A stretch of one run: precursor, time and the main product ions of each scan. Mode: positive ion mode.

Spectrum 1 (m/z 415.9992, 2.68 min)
{221.019 = 100, 238.984 = 81, 290.992 = 79, 219.017 = 67, 127.039 = 58, 163.015 = 55, 326.976 = 34, 85.025 = 30, 182.993 = 28, 177.008 = 26, 254.945 = 25, 218.978 = 24, 235.980 = 21, 226.992 = 20, 272.965 = 20, 309.005 = 18, 86.097 = 17, 145.002 = 17, 109.026 = 17, 200.992 = 17, 364.949 = 16, 326.941 = 16, 256.030 = 15, 123.000 = 15, 134.955 = 14, 362.947 = 14}

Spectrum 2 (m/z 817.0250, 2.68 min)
{419.002 = 100, 421.002 = 79, 423.005 = 11, 422.007 = 9, 420.006 = 7, 502.249 = 5, 226.987 = 5, 381.981 = 5, 668.884 = 5}

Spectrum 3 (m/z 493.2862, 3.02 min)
{265.085 = 100, 493.282 = 57, 155.116 = 39, 464.252 = 20, 119.047 = 19, 251.069 = 19, 120.056 = 18, 229.202 = 17, 450.244 = 14, 266.088 = 13, 214.190 = 11, 112.110 = 10, 253.086 = 9, 322.140 = 9, 212.179 = 7, 237.094 = 6, 156.119 = 6, 169.134 = 6, 269.080 = 6, 348.162 = 6, 247.073 = 6, 309.138 = 5, 112.097 = 5, 293.084 = 5, 145.999 = 5}

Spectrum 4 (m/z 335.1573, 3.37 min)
{335.155 = 100, 313.138 = 30, 291.129 = 19, 294.907 = 18, 251.074 = 13, 277.095 = 13, 205.090 = 13, 238.102 = 11, 247.130 = 10, 120.081 = 10, 183.077 = 9, 276.890 = 9, 260.106 = 9, 232.925 = 8, 242.927 = 8, 138.972 = 8}

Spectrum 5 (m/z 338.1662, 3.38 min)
{338.163 = 100, 149.012 = 48, 312.914 = 44}

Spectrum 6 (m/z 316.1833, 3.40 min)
{207.053 = 100, 233.073 = 91, 293.141 = 89, 262.125 = 74, 277.097 = 64}

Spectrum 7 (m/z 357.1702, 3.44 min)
{357.165 = 100, 335.154 = 29, 139.049 = 27, 183.077 = 12, 287.150 = 11, 204.085 = 11, 347.161 = 10, 161.062 = 10, 86.097 = 10, 179.065 = 10, 260.117 = 10, 321.122 = 10, 251.084 = 9, 282.117 = 9, 176.077 = 9, 205.097 = 9, 277.096 = 9, 304.134 = 8, 240.091 = 8, 313.138 = 8, 163.029 = 8, 226.099 = 8}

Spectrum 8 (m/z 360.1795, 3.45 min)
{360.176 = 100, 357.667 = 18, 86.097 = 10, 199.176 = 10, 336.158 = 6, 269.980 = 5, 301.123 = 5, 217.065 = 5}

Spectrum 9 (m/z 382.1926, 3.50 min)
{382.188 = 100, 379.682 = 5, 380.188 = 2, 69.033 = 2, 260.108 = 2, 349.180 = 1, 161.065 = 1, 133.088 = 1}

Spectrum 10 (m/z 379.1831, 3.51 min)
{379.180 = 100, 357.166 = 15, 347.173 = 7, 357.678 = 6, 214.914 = 6, 313.143 = 6, 260.107 = 6, 193.093 = 5, 251.077 = 5, 358.677 = 5, 261.132 = 5, 364.172 = 5, 294.903 = 5, 189.041 = 5, 276.887 = 5, 303.142 = 5, 308.929 = 5, 326.922 = 5, 312.906 = 4}

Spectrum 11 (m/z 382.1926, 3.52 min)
{382.189 = 100, 379.682 = 13, 180.102 = 4, 379.176 = 4, 205.089 = 3, 173.075 = 3, 230.116 = 3, 357.659 = 3, 303.172 = 2, 249.098 = 2, 349.186 = 2, 335.855 = 2, 89.059 = 2}

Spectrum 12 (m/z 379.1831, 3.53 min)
{379.180 = 100, 180.103 = 21, 357.167 = 20, 269.117 = 15, 331.215 = 12, 87.044 = 11, 248.111 = 11, 350.183 = 10, 258.884 = 9}

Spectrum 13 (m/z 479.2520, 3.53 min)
{479.248 = 100, 476.238 = 38, 476.732 = 12, 264.141 = 6, 133.085 = 5, 362.946 = 5, 378.821 = 4}

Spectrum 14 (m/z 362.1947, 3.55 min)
{359.682 = 100, 359.179 = 41, 249.903 = 33, 338.914 = 33}

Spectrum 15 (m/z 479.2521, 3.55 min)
{476.236 = 100, 126.020 = 26, 476.739 = 25, 404.200 = 19, 337.257 = 17, 436.937 = 16, 311.895 = 15}

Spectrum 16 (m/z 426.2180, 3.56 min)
{426.214 = 100, 343.366 = 6, 303.179 = 5, 331.031 = 5, 171.081 = 5, 311.868 = 5}

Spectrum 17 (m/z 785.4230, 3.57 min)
{785.414 = 100, 622.027 = 1}

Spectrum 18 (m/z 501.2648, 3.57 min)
{501.259 = 100, 498.251 = 16, 498.751 = 8, 462.267 = 4, 499.253 = 3, 133.085 = 3, 404.701 = 3, 463.265 = 2, 329.224 = 2, 229.154 = 2, 471.298 = 2, 143.109 = 2, 438.229 = 2, 430.222 = 2}

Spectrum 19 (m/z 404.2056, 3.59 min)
{404.202 = 100, 401.189 = 5, 401.691 = 3, 402.206 = 2, 111.044 = 2, 178.085 = 1, 89.063 = 1, 332.213 = 1}

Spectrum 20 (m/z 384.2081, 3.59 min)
{384.205 = 100, 89.059 = 8, 382.192 = 7, 381.698 = 5, 177.012 = 3, 382.688 = 2, 122.062 = 2, 283.171 = 2, 196.090 = 2, 111.043 = 2, 177.113 = 2, 271.937 = 2, 346.873 = 2, 326.939 = 1}

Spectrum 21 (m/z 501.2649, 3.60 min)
{501.259 = 100, 498.751 = 9, 498.251 = 8, 499.226 = 3, 499.753 = 3, 126.023 = 3, 89.060 = 3, 470.928 = 2, 327.231 = 2, 450.376 = 2}

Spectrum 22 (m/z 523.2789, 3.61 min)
{520.269 = 100, 520.769 = 95, 521.273 = 54, 133.085 = 51, 89.057 = 37, 380.868 = 30, 243.124 = 26}

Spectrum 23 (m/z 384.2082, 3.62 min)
{384.204 = 100, 382.193 = 5, 276.891 = 4, 286.142 = 4, 193.953 = 4, 111.042 = 4, 322.957 = 3, 69.033 = 3, 116.068 = 3, 180.110 = 3}

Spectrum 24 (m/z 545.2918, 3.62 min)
{545.285 = 100, 542.281 = 7, 542.776 = 7, 543.294 = 4, 422.888 = 3, 144.075 = 3, 520.764 = 3, 502.993 = 2}

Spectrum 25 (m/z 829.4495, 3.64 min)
{829.442 = 100, 644.005 = 1, 205.092 = 1, 485.171 = 1, 557.176 = 1, 226.950 = 1, 689.280 = 1}

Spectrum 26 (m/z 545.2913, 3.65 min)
{545.286 = 100, 542.278 = 12, 543.277 = 9, 542.779 = 8, 133.089 = 5, 471.658 = 4, 217.148 = 3, 456.844 = 3, 524.277 = 3}

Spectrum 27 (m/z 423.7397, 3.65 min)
{401.196 = 100, 133.088 = 72, 282.115 = 63, 375.188 = 49, 171.116 = 45, 131.001 = 44}

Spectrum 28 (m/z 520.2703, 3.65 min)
{520.268 = 100, 133.084 = 16, 155.069 = 8, 305.158 = 8, 187.032 = 7}

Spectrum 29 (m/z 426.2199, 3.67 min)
{272.938 = 100, 162.917 = 87, 391.480 = 84}

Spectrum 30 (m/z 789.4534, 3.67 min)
{789.444 = 100, 785.403 = 6, 787.420 = 5, 786.403 = 4, 133.087 = 4, 512.790 = 3, 644.011 = 3, 86.095 = 2}

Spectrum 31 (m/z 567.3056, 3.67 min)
{567.300 = 100, 564.288 = 11, 133.084 = 4, 565.287 = 3, 564.334 = 2, 564.795 = 2, 195.094 = 2, 546.282 = 2, 565.803 = 2, 261.133 = 2, 177.118 = 2}

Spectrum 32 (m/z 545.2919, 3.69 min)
{545.286 = 100, 542.277 = 10, 542.776 = 8, 543.286 = 3, 89.060 = 1, 133.086 = 1, 144.076 = 1, 305.158 = 1, 331.170 = 1, 229.157 = 1, 534.289 = 1, 155.067 = 1, 239.154 = 1, 131.071 = 1, 395.179 = 1, 177.116 = 1, 217.107 = 1, 345.931 = 1, 261.134 = 1}

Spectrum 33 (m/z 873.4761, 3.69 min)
{873.468 = 100, 301.183 = 1, 226.963 = 1, 87.042 = 1, 712.917 = 1}

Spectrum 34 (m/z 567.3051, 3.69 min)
{567.298 = 100, 564.291 = 16, 564.797 = 10, 133.087 = 8, 565.294 = 6, 265.154 = 6, 229.152 = 3, 177.112 = 2, 301.081 = 2, 90.063 = 2, 239.153 = 2, 502.253 = 2, 452.229 = 2, 421.499 = 2}

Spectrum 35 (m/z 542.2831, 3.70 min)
{542.277 = 100, 133.084 = 22, 305.157 = 9, 217.107 = 7, 243.123 = 6, 89.057 = 6, 437.241 = 6, 326.136 = 5, 386.802 = 5, 177.111 = 5, 332.178 = 5}

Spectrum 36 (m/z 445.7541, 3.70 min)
{391.192 = 100, 133.084 = 54, 89.059 = 50, 131.000 = 48, 349.185 = 46, 376.203 = 46, 344.027 = 45, 218.112 = 40, 331.924 = 38, 361.009 = 38}

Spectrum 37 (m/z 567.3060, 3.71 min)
{567.298 = 100, 564.289 = 13, 564.794 = 9, 565.293 = 4, 89.060 = 3, 133.086 = 3, 565.800 = 1, 305.157 = 1, 565.377 = 1, 456.108 = 1, 87.046 = 1, 375.208 = 1, 393.215 = 1}

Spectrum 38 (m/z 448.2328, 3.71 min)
{448.227 = 100, 445.222 = 4, 445.721 = 4, 180.105 = 3, 328.944 = 2, 446.217 = 1, 361.132 = 1, 303.179 = 1, 348.676 = 1, 391.196 = 1}

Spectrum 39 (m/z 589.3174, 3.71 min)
{589.313 = 100, 586.304 = 14, 586.806 = 10, 587.303 = 6, 568.289 = 2, 502.195 = 2, 146.057 = 2, 111.042 = 2, 133.084 = 2, 568.789 = 1, 587.814 = 1, 89.059 = 1, 232.156 = 1, 217.100 = 1, 107.052 = 1, 571.228 = 1}

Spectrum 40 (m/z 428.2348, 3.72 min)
{428.229 = 100, 426.214 = 17, 426.717 = 6, 425.220 = 5, 425.721 = 4, 177.110 = 2, 89.059 = 2, 227.109 = 1, 255.107 = 1, 369.192 = 1}

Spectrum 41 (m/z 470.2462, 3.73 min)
{470.241 = 100, 467.234 = 5, 467.736 = 3, 89.062 = 1, 468.242 = 1, 435.211 = 1, 133.084 = 1, 177.111 = 1, 303.141 = 1, 349.184 = 1, 296.153 = 1}

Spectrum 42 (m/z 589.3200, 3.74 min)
{589.312 = 100, 586.300 = 13, 586.806 = 9, 587.313 = 6, 89.059 = 5, 287.146 = 4, 133.088 = 4, 177.112 = 4, 587.808 = 2, 203.140 = 2, 155.074 = 2, 578.796 = 2, 331.179 = 1, 512.750 = 1, 543.357 = 1, 586.054 = 1, 504.152 = 1, 199.098 = 1}

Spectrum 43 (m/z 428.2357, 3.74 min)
{428.232 = 100, 426.222 = 14, 158.964 = 8, 426.718 = 6, 425.225 = 4, 345.386 = 4}

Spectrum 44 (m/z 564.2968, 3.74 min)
{564.292 = 100, 133.086 = 20, 221.139 = 9, 305.159 = 6, 217.103 = 6, 89.058 = 5, 137.060 = 5, 95.047 = 5, 287.144 = 5, 545.315 = 5, 556.311 = 4, 155.067 = 4, 91.046 = 4, 177.112 = 4, 437.237 = 4, 522.768 = 4, 113.061 = 4, 261.129 = 4, 562.232 = 4, 195.124 = 3, 481.270 = 3, 561.330 = 3, 420.387 = 3}

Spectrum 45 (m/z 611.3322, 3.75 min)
{611.325 = 100, 608.318 = 15, 609.318 = 6, 608.817 = 5, 221.138 = 1, 609.816 = 1, 175.097 = 1, 591.315 = 1, 550.892 = 1, 566.751 = 1, 433.202 = 1, 243.126 = 1, 261.126 = 1, 131.073 = 1, 607.904 = 1, 609.270 = 1}

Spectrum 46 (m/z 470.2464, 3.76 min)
{470.242 = 100, 467.229 = 5, 467.737 = 3, 468.233 = 1, 99.046 = 1, 156.074 = 1, 468.324 = 1, 188.918 = 1, 402.874 = 1, 445.220 = 1, 330.221 = 1, 468.745 = 1, 70.066 = 1, 275.854 = 1, 166.084 = 1, 403.856 = 1}

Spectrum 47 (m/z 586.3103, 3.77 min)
{586.303 = 100, 133.085 = 17, 89.060 = 5, 437.233 = 5, 177.112 = 5, 393.214 = 4, 217.105 = 4, 349.182 = 4, 243.121 = 3, 481.256 = 3, 155.070 = 2, 261.133 = 2, 578.313 = 2, 288.151 = 2, 583.392 = 2, 552.307 = 2, 199.094 = 2, 287.148 = 2, 350.191 = 2, 583.295 = 2, 564.295 = 1, 462.940 = 1, 375.201 = 1, 568.290 = 1, 477.239 = 1, 584.341 = 1}

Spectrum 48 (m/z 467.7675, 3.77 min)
{337.948 = 100, 84.961 = 92, 387.873 = 91}

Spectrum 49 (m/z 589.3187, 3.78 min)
{589.312 = 100, 586.303 = 10, 586.804 = 7, 587.308 = 4, 133.084 = 3, 587.804 = 1, 89.058 = 1, 177.110 = 1, 437.241 = 1}

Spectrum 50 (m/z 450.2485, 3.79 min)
{450.243 = 100, 448.226 = 17, 448.729 = 6, 99.985 = 3, 144.079 = 3, 283.136 = 2, 433.223 = 2, 284.136 = 2, 447.736 = 2, 447.237 = 2}

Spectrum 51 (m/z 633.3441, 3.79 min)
{633.337 = 100, 630.330 = 20, 630.830 = 13, 631.333 = 6, 631.826 = 3, 133.086 = 2, 619.306 = 1, 261.135 = 1, 349.174 = 1, 567.312 = 1, 608.785 = 1, 622.042 = 1, 578.507 = 1, 89.059 = 1, 583.929 = 1, 630.127 = 1, 177.120 = 1, 272.134 = 1, 260.146 = 1}

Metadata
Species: Homo sapiens
Mass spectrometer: maXis
Preparation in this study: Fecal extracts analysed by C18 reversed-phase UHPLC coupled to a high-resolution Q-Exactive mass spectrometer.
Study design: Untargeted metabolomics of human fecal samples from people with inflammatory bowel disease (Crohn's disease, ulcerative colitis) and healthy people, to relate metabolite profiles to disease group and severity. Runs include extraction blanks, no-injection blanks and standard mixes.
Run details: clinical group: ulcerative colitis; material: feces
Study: IBD Severity Part 2 Human Samples
